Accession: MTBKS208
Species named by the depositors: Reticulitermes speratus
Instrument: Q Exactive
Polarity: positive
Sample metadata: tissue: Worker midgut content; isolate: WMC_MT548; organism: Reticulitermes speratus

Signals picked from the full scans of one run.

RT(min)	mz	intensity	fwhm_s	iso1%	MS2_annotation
37.27	746.5706	3.5e7	13	46
37.27	768.5526	4.8e6	13	45
37.27	784.5259	4.7e6	13	48
37.27	806.5087	7.4e5	15	47
37.27	552.5143	6.4e5	11	42
37.27	790.5323	5.4e5	13	46
37.27	473.1322	4.3e5	17	-
37.27	1492.1339	4.3e5	9	92
37.27	830.5234	4.2e5	13	57
37.27	605.5509	3.7e5	13	46
37.27	822.4815	2.8e5	15	46
37.27	1514.1147	2.2e5	9	92
37.27	868.4788	2.2e5	13	43
37.27	765.5430	2.1e5	9	66
37.27	845.4901	2.0e5	13	-
37.27	560.5405	1.8e5	11	41
37.27	802.4901	1.8e5	13	63
37.30	610.5410	2.7e6	14	41
37.30	631.4703	2.2e6	14	38
37.30	660.5567	7.1e5	13	47	C41H70O5 [M+NH4]+
37.30	681.4858	6.3e5	13	41
37.34	802.6326	7.4e5	19	54	PC 37:1, C45H88NO8P [M+H]+
37.34	615.4962	6.8e5	14	41
37.34	772.5862	5.6e5	12	45
37.34	665.4546	3.2e5	10	45
37.37	644.5254	2.7e5	12	46
37.37	627.4979	2.3e5	10	43
37.41	598.5410	7.4e5	14	41	DG 33:1, C36H68O5 [M+NH4]+
37.41	619.4703	6.4e5	12	40
37.41	603.4964	2.4e5	14	-
37.57	636.5569	1.0e7	12	43	DG 36:3, C39H70O5 [M+NH4]+
37.57	657.4860	6.8e6	12	42
37.57	641.5119	2.5e6	12	42
37.57	664.5880	2.2e5	12	37
37.57	601.5189	2.1e5	14	45
37.67	758.2226	1.0e6	12	72
37.76	565.5670	9.3e5	12	37
37.76	619.4702	1.8e5	12	39
37.80	760.5859	9.1e5	16	49	C42H83NO8P+
37.80	748.6222	1.8e5	16	50	PC O-34:0, C42H86NO7P [M+H]+
37.84	772.5860	6.6e5	12	52
37.90	574.5561	2.9e5	10	42
37.97	914.7247	5.2e5	12	61
37.97	624.5567	2.0e5	16	51	DG 35:2, C38H70O5 [M+NH4]+
38.04	774.6377	9.3e5	16	46	PC O-36:1, C44H88NO7P [M+H]+
38.14	552.5143	3.5e5	12	40	C38H66NO+
38.17	760.5861	2.7e5	13	61	C42H83NO8P+
38.21	574.5561	9.4e5	10	39
38.21	630.5226	3.1e5	12	36
38.21	614.5485	2.2e5	10	43
38.24	730.5754	5.1e6	12	44
38.24	752.5571	1.0e6	12	43
38.24	898.7296	3.1e5	10	67
38.24	790.5132	2.7e5	12	38
38.24	774.5393	2.1e5	10	45
38.28	768.5309	7.3e5	12	47
38.28	626.5362	2.2e5	12	44	C37H68O6 [M+NH4]+
38.31	759.5539	4.4e5	28	46
38.38	738.6250	9.8e5	27	51
38.41	612.5566	1.2e6	12	42	DG 34:1, C37H70O5 [M+NH4]+
38.41	633.4860	1.0e6	12	35
38.41	617.5119	4.2e5	12	40
38.44	698.2559	2.0e5	10	60
38.51	732.5908	1.1e6	12	48
38.51	607.4704	2.9e5	12	33	C35H68KO5+
38.51	754.5724	2.1e5	12	49
38.54	586.5409	2.5e5	12	36	C35H68O5 [M+NH4]+
38.64	816.6483	9.3e5	16	45	PC 38:1, C46H90NO8P [M+H]+
38.64	764.6406	6.7e5	29	48
38.64	785.5696	2.9e5	29	-
38.71	612.5567	1.0e7	12	42	DG 34:1, C37H70O5 [M+NH4]+
38.71	633.4859	6.0e6	12	41
38.71	617.5117	2.9e6	12	43
38.71	313.2731	2.5e5	12	19
38.74	577.5188	5.3e5	12	42	C37H69O4+
38.74	652.5514	5.2e5	12	41
38.74	756.5908	3.9e5	13	53	C43H83NO7P+
38.86	822.6824	2.1e5	26	52
38.90	659.5016	1.0e7	12	44
38.90	339.2890	8.8e5	10	20
38.90	699.4965	5.4e5	10	44
38.90	666.6035	3.7e5	10	35
38.90	752.6405	3.3e5	18	49
38.93	638.5726	2.2e7	12	43	DG 36:2, C39H72O5 [M+NH4]+
38.93	643.5273	4.9e6	12	42
38.93	678.5671	1.8e6	10	47	C41H76NO6+
38.93	790.6564	1.8e6	20	53
38.93	594.5826	2.7e5	12	37
38.93	621.5456	2.3e5	10	38
38.93	705.4973	2.0e5	12	39
38.93	727.4891	1.9e5	12	43
38.97	603.5344	7.9e5	12	42	C39H72O5 [M+H-H2O]+
38.97	758.6061	4.2e5	10	43
38.97	662.5722	3.9e5	10	49
39.01	811.5856	6.7e5	22	50
39.01	795.6116	2.6e5	22	-
39.01	683.4997	1.9e5	10	47
39.04	774.6018	8.0e5	10	46	C43H85NO8P+
39.04	832.2413	4.1e5	11	82
39.04	782.6511	2.2e5	11	63
